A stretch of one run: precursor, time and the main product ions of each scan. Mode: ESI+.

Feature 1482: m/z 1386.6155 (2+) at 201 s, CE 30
"mass","relative abundance [%]"
"102.128","100"
"885.367","94"
"119.086","46"
"886.370","34"
"767.285","21"
"91.054","19"
"85.101","19"
"689.239","16"
"807.315","15"
"649.209","13"
"304.189","11"
"304.231","6"
"768.287","5"
"713.824","4"
"377.051","4"
"83.049","4"
"571.161","4"
"173.382","3"

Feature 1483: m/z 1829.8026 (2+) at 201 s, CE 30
"mass","relative abundance [%]"
"885.367","100"
"102.128","76"
"886.371","53"
"119.085","33"
"767.293","20"
"907.352","18"
"91.054","13"
"908.348","13"
"689.243","13"
"807.320","11"
"85.101","10"
"768.283","9"
"649.209","9"
"304.216","8"
"887.371","7"
"986.475","7"
"808.323","6"
"571.163","6"
"98.370","3"

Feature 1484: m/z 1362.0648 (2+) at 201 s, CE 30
"mass","relative abundance [%]"
"907.349","100"
"908.352","73"
"885.369","32"
"119.085","27"
"886.372","27"
"909.355","15"
"689.241","9"
"887.378","9"
"91.054","9"
"767.290","8"
"768.289","6"
"649.208","6"
"304.204","5"
"807.314","5"
"690.242","4"
"100.813","3"

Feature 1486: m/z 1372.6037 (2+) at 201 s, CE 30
"mass","relative abundance [%]"
"885.365","100"
"886.374","44"
"119.086","42"
"767.285","16"
"304.210","15"
"689.246","14"
"807.317","13"
"930.417","13"
"74.096","11"
"649.208","10"
"91.054","6"
"887.367","5"
"768.285","4"
"571.156","4"
"808.315","3"
"98.208","3"
"2408.357","3"
"907.334","3"

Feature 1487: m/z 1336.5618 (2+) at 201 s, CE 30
"mass","relative abundance [%]"
"885.371","100"
"119.086","59"
"886.366","50"
"304.224","43"
"689.239","18"
"91.054","17"
"807.318","16"
"767.280","15"
"117.833","8"
"176.743","8"
"253.566","8"
"160.674","8"
"246.604","8"
"119.971","7"
"72.801","7"

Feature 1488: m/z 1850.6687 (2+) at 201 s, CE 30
"mass","relative abundance [%]"
"907.349","100"
"908.351","50"
"965.306","17"
"966.318","11"
"304.230","7"
"304.188","4"
"909.353","3"

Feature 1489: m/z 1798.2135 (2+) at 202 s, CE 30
"mass","relative abundance [%]"
"304.226","100"
"907.331","89"
"304.186","55"
"886.362","43"
"923.311","41"
"885.363","39"
"292.000","37"
"91.054","35"
"908.345","34"
"2399.962","30"
"126.658","29"
"125.054","28"
"231.121","27"
"83.512","27"
"767.821","25"
"87.006","25"
"119.835","25"
"152.915","25"
"88.582","25"
"125.970","24"
"151.023","23"

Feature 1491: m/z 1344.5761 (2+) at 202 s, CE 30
"mass","relative abundance [%]"
"885.367","100"
"886.371","39"
"119.085","31"
"767.292","20"
"807.325","16"
"689.246","16"
"91.054","9"
"649.208","8"
"768.287","7"
"808.321","7"
"304.190","6"
"304.233","3"
"98.370","3"

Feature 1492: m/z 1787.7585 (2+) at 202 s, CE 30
"mass","relative abundance [%]"
"885.368","100"
"886.372","72"
"119.086","41"
"767.291","17"
"91.054","14"
"689.236","13"
"807.326","11"
"768.289","10"
"649.208","9"
"571.159","6"
"304.194","5"
"907.345","3"
"808.317","3"
"650.211","3"

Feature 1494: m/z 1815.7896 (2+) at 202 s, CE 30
"mass","relative abundance [%]"
"885.368","100"
"886.372","84"
"119.086","35"
"767.286","20"
"304.202","20"
"931.414","20"
"930.413","15"
"807.316","13"
"649.205","13"
"768.292","12"
"907.337","12"
"689.237","11"
"690.242","6"
"808.318","6"
"91.054","6"
"571.166","4"
"885.181","4"
"98.482","4"
"98.370","4"
"908.346","4"
"142.169","3"
"270.814","3"
"945.496","3"
"957.342","3"
"303.448","3"

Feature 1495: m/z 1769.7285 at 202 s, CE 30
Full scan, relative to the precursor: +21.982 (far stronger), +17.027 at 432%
"mass","relative abundance [%]"
"907.341","100"
"304.227","70"
"119.086","40"
"886.366","39"
"885.362","29"
"134.371","29"
"711.273","25"
"908.337","24"
"290.799","20"
"221.069","20"
"178.705","19"
"91.054","19"
"74.946","19"
"93.713","17"

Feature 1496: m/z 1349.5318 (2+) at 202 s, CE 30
"mass","relative abundance [%]"
"907.348","100"
"908.352","53"
"304.202","6"
"909.351","5"

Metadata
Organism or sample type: Homo sapiens
Instrument: Thermo Q Exactive HF hybrid Orbitrap
Mass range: highmz
Treatment: fatty acid supplementation
Genotype: HADHA mutant
Time: 6 days
Material: iPSC-derived cardiomyocytes
Method: reversed phase C18, positive mode
Project: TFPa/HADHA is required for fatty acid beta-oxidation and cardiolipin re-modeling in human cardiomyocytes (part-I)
